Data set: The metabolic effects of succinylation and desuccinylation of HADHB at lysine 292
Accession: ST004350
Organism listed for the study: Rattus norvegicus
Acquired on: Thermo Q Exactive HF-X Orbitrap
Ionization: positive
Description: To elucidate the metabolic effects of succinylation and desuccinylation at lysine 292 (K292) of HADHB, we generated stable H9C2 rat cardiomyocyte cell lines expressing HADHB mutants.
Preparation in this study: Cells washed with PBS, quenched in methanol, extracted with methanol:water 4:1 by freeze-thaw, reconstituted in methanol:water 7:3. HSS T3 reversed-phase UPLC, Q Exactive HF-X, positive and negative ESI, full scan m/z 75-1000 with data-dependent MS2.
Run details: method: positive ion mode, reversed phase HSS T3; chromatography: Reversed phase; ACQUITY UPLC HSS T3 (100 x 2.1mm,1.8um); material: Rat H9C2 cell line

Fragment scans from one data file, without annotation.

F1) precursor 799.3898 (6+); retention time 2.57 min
mz <- c(799.3957, 1510.5310, 1632.6785, 1989.3145, 1930.0013, 1497.0718, 1482.5039, 547.9033)
intensity <- c(100, 70, 64, 57, 56, 54, 53, 50)

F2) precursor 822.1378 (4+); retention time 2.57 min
mz <- c(301.0330, 395.0142, 312.0468, 1025.5005, 3044.8857, 917.0789, 663.9952, 2754.0505, 227.1008, 3281.0920)
intensity <- c(100, 61, 57, 53, 46, 45, 42, 41, 41, 40)

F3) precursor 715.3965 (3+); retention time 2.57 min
mz <- c(301.0330, 199.1072, 181.0963, 387.2256, 155.0811, 189.0876, 201.1220, 183.1118, 171.0778, 280.1660)
intensity <- c(100, 61, 52, 51, 46, 38, 33, 33, 33, 31)

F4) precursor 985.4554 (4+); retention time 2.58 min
mz <- c(301.0499, 3078.8967, 2784.2412, 301.0162, 2578.7251, 450.7949)
intensity <- c(100, 59, 56, 55, 50, 45)

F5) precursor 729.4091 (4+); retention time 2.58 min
mz <- c(303.1355, 729.4061, 348.0727, 226.1558, 284.1241, 227.1044, 201.0700, 430.2269, 343.1959, 583.2729)
intensity <- c(100, 18, 16, 16, 16, 15, 14, 12, 11, 8)

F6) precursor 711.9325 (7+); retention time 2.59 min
mz <- c(1126.6100, 352.8335, 1034.2284)
intensity <- c(100, 68, 65)

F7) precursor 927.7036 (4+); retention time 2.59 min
mz <- c(301.0274, 286.1399, 1601.4764, 874.7753, 283.1856)
intensity <- c(100, 41, 38, 38, 31)

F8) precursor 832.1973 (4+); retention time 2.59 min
mz <- c(405.1664, 355.0710, 301.0555, 270.1100, 1967.3995, 1068.0635, 285.0105, 2039.7841, 1548.4778, 359.0254)
intensity <- c(100, 31, 30, 24, 16, 16, 15, 15, 15, 14)

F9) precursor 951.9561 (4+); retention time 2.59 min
mz <- c(301.0499, 666.3156, 301.0106, 496.2354, 399.2021, 333.7971, 805.3734, 736.1135)
intensity <- c(100, 45, 43, 39, 35, 35, 35, 31)

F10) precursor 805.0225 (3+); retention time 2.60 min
mz <- c(301.0498, 459.0650, 250.0938, 240.1310, 216.9881, 379.1022, 361.0862, 226.1157, 291.4609, 1683.0334)
intensity <- c(100, 88, 73, 55, 54, 46, 46, 44, 43, 43)

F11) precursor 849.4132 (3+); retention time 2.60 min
mz <- c(301.0218, 843.7408, 844.0830, 1142.7344, 351.2098, 226.1193, 456.6775, 401.7400, 355.0063, 261.8866)
intensity <- c(100, 76, 72, 53, 52, 51, 44, 44, 40, 39)

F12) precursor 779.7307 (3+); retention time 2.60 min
mz <- c(301.0330, 227.0677, 316.1159, 1005.8683, 218.9712, 486.6228)
intensity <- c(100, 75, 51, 34, 32, 27)

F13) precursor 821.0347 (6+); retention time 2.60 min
mz <- c(394.0048, 2840.1094, 4034.8630, 1302.5685, 705.0580, 880.8898, 354.1749, 1049.8636, 661.3034)
intensity <- c(100, 39, 39, 37, 37, 35, 35, 34, 33)

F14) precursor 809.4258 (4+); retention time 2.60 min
mz <- c(462.0888, 303.1357, 461.0796, 301.0330, 250.0938, 1050.9966, 226.1193, 1121.5527, 226.1559, 428.0321)
intensity <- c(100, 70, 55, 36, 34, 24, 21, 18, 18, 14)

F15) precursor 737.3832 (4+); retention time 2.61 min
mz <- c(737.3802, 693.3484, 301.0162, 240.1351, 301.0498, 537.2668, 776.3701, 313.2276)
intensity <- c(100, 17, 15, 12, 12, 9, 8, 8)

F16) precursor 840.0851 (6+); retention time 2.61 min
mz <- c(493.0116, 394.9805, 4066.6909, 971.9565, 395.0395, 447.7485)
intensity <- c(100, 47, 42, 39, 37, 34)

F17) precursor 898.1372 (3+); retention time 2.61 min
mz <- c(235.1175, 226.1194, 301.0498, 297.1572, 337.1479, 209.1406, 198.1217, 208.1087, 209.0919, 313.1503)
intensity <- c(100, 87, 28, 26, 23, 20, 20, 20, 18, 18)

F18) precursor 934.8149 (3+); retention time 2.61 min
mz <- c(301.0274, 240.1351, 226.1193, 392.7900, 1823.8213, 208.0088, 673.0501, 446.8243)
intensity <- c(100, 62, 42, 28, 28, 27, 25, 25)

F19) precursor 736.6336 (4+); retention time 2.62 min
mz <- c(301.0498, 226.1193, 301.0106, 693.3484, 2617.8223, 628.3748, 2840.5967, 339.1170, 207.8157, 240.1351)
intensity <- c(100, 87, 86, 80, 64, 63, 61, 57, 55, 55)

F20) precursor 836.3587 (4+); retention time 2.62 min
mz <- c(301.0386, 357.1631, 2314.6895, 299.8869, 401.1874, 273.3945)
intensity <- c(100, 50, 45, 40, 39, 36)

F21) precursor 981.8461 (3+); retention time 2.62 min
mz <- c(226.1193, 301.0106, 337.1877, 297.1572, 1572.1637, 240.1351, 301.0498, 1330.6708, 2812.8477, 492.9998)
intensity <- c(100, 77, 65, 59, 52, 52, 51, 49, 47, 42)

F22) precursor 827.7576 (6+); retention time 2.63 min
mz <- c(481.0477, 3925.4355, 971.6964, 2100.6487, 2845.4790, 546.7761)
intensity <- c(100, 64, 62, 62, 57, 45)

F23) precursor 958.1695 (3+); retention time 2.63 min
mz <- c(295.0949, 301.0218, 240.1351, 226.1193, 546.3644, 369.1748, 1064.5126, 1018.4859, 1030.8801, 276.1571)
intensity <- c(100, 75, 63, 54, 33, 33, 31, 29, 29, 27)

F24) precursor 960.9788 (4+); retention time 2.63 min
mz <- c(301.0443, 369.1749, 426.1937, 1134.5677, 816.4039, 926.4520, 355.1644, 826.2584, 558.8019)
intensity <- c(100, 72, 56, 48, 48, 47, 46, 45, 41)

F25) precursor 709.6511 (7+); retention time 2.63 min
mz <- c(416.8300, 478.7791, 398.8171, 397.8357, 773.8913, 402.7794, 477.8022, 585.2438, 344.1260, 639.5988)
intensity <- c(100, 96, 61, 53, 47, 37, 35, 33, 32, 31)

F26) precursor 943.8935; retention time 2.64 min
mz <- c(560.1942, 827.8159)
intensity <- c(100, 98)

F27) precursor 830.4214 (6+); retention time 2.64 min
mz <- c(483.0701, 2023.5636, 830.4300, 1531.2880, 1558.3365, 394.8372, 669.3354, 1484.1598, 3296.0732, 928.1496)
intensity <- c(100, 35, 34, 33, 32, 29, 28, 28, 28, 28)

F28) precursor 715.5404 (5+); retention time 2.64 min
mz <- c(387.2252, 280.1661, 311.1728, 301.0218, 608.3390, 388.2256, 497.2695, 626.3506, 298.1772, 310.1794)
intensity <- c(100, 42, 37, 22, 21, 19, 18, 16, 15, 12)

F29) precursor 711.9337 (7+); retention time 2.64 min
mz <- c(360.1233, 777.9051, 585.2590, 452.2161, 913.4821, 386.2053, 355.1644, 442.2265, 557.5844, 461.2054)
intensity <- c(100, 85, 76, 74, 69, 64, 64, 62, 60, 57)

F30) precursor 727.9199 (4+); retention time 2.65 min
mz <- c(378.8963, 301.0218, 299.0579, 852.9717, 399.7078, 444.5718, 637.3991, 307.3893, 542.0308, 212.0672)
intensity <- c(100, 61, 33, 33, 28, 26, 24, 24, 24, 24)
